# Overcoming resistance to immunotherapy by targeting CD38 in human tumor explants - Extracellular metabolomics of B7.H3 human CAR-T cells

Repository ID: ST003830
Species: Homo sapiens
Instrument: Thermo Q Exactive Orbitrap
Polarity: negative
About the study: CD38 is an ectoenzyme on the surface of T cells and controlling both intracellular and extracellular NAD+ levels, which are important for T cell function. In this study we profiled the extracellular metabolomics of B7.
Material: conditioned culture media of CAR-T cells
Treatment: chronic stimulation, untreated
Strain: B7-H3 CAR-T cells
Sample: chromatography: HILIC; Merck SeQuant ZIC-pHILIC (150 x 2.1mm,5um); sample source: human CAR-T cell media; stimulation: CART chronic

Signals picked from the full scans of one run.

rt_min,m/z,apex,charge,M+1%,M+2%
1.94,385.074,1.1e6,-,-,-
1.94,501.215,8.4e5,-,-,-
1.94,347.106,7.2e5,-,-,-
1.94,395.065,6.2e5,-,-,-
1.94,185.118,6.2e5,-,-,-
1.94,175.088,5.3e5,-,-,-
1.94,393.230,4.3e5,-,-,-
1.96,483.168,2.2e6,1,31,-
1.96,149.009,1.8e6,-,-,-
1.96,166.040,1.3e6,-,-,-
1.96,192.032,1.1e6,-,-,-
1.96,187.134,6.9e5,-,-,-
1.97,645.268,2.2e6,1,55,-
1.97,659.284,1.2e6,-,-,-
1.97,507.055,9.2e5,-,-,-
1.97,273.132,8.9e5,-,-,-
1.99,155.107,1.3e6,-,-,-
1.99,227.038,1.2e6,-,-,-
1.99,99.986,9.5e5,-,-,-
1.99,72.999,8.7e5,-,-,-
1.99,167.037,8.1e5,-,-,-
1.99,71.991,7.4e5,-,-,-
1.99,72.277,6.2e5,-,-,-
1.99,91.740,5.7e5,-,-,-
2.01,83.274,2.4e6,-,-,-
2.01,74.246,1.9e6,-,-,-
2.01,74.005,1.9e6,-,-,-
2.01,74.245,1.2e6,-,-,-
2.01,544.177,1.1e6,-,-,-
2.01,369.068,8.1e5,-,-,-
2.03,433.016,2.1e6,-,-,-
2.03,149.043,1.8e6,-,-,-
2.03,174.038,1.4e6,-,-,-
2.03,229.017,1.2e6,-,-,-
2.03,705.148,9.6e5,-,-,-
2.03,76.002,5.0e5,-,-,-
2.05,199.006,2.9e6,-,-,-
2.05,333.064,2.8e6,-,-,-
2.07,277.017,3.0e6,-,-,-
2.07,305.096,2.9e6,-,-,-
2.07,449.310,2.1e6,-,-,-
2.07,190.033,1.2e6,-,-,-
2.07,228.126,1.1e6,-,-,-
2.07,433.046,1.0e6,-,-,-
2.07,329.648,8.4e5,-,-,-
2.07,365.215,8.1e5,-,-,-
2.09,141.092,1.0e6,-,-,-
2.09,242.175,1.0e6,-,-,-
2.09,663.193,8.0e5,-,-,-
2.11,143.071,1.6e6,-,-,-
2.11,287.085,9.4e5,-,-,-
2.11,233.092,8.9e5,-,-,-
2.11,170.073,7.0e5,-,-,-
2.11,129.055,6.9e5,-,-,-
2.11,140.071,6.7e5,-,-,-
2.11,449.326,3.9e5,-,-,-
2.13,185.097,2.5e6,-,-,-
2.13,347.243,2.1e6,1,22,-
2.13,521.104,1.5e6,1,28,-
2.13,495.125,1.3e6,-,-,-
2.13,329.094,8.4e5,-,-,-
2.13,298.943,4.6e5,-,-,-
2.13,209.129,3.8e5,-,-,-
2.13,450.312,3.5e5,-,-,-
2.13,227.201,3.3e5,-,-,-
2.15,514.283,2.9e6,1,30,-
2.15,154.947,9.2e5,-,-,-
2.15,142.099,8.1e5,-,-,-
2.15,263.627,7.6e5,-,-,-
2.15,319.227,7.2e5,-,-,-
2.15,168.103,7.0e5,-,-,-
2.15,188.006,6.8e5,-,-,-
2.15,285.206,5.1e5,-,-,-
2.15,273.043,3.1e5,-,-,-
2.15,167.107,2.9e5,-,-,-
2.15,269.139,2.9e5,-,-,-
2.16,171.102,1.6e6,-,-,-
2.16,319.075,1.4e6,1,21,-
2.16,159.102,9.0e5,-,-,-
2.16,242.012,8.6e5,-,-,-
2.16,613.154,7.0e5,-,-,-
2.16,221.154,5.7e5,-,-,-
2.16,196.097,5.3e5,-,-,-
2.16,173.118,5.3e5,-,-,-
2.16,264.984,4.9e5,-,-,-
2.16,317.211,4.9e5,-,-,-
2.16,285.126,3.8e5,-,-,-
2.16,418.041,2.8e5,-,-,-
2.18,506.159,2.5e6,1,25,-
2.18,349.086,1.9e6,1,18,-
2.18,301.121,1.8e6,-,-,-
2.18,487.121,1.3e6,1,22,-
2.18,391.124,1.1e6,-,-,-
2.18,248.092,1.0e6,-,-,-
2.18,208.043,1.0e6,-,-,-
2.18,684.220,9.6e5,1,46,-
2.18,145.087,8.6e5,-,-,-
2.18,127.076,7.8e5,-,-,-
2.18,461.141,7.5e5,-,-,-
2.18,183.102,6.7e5,-,-,-
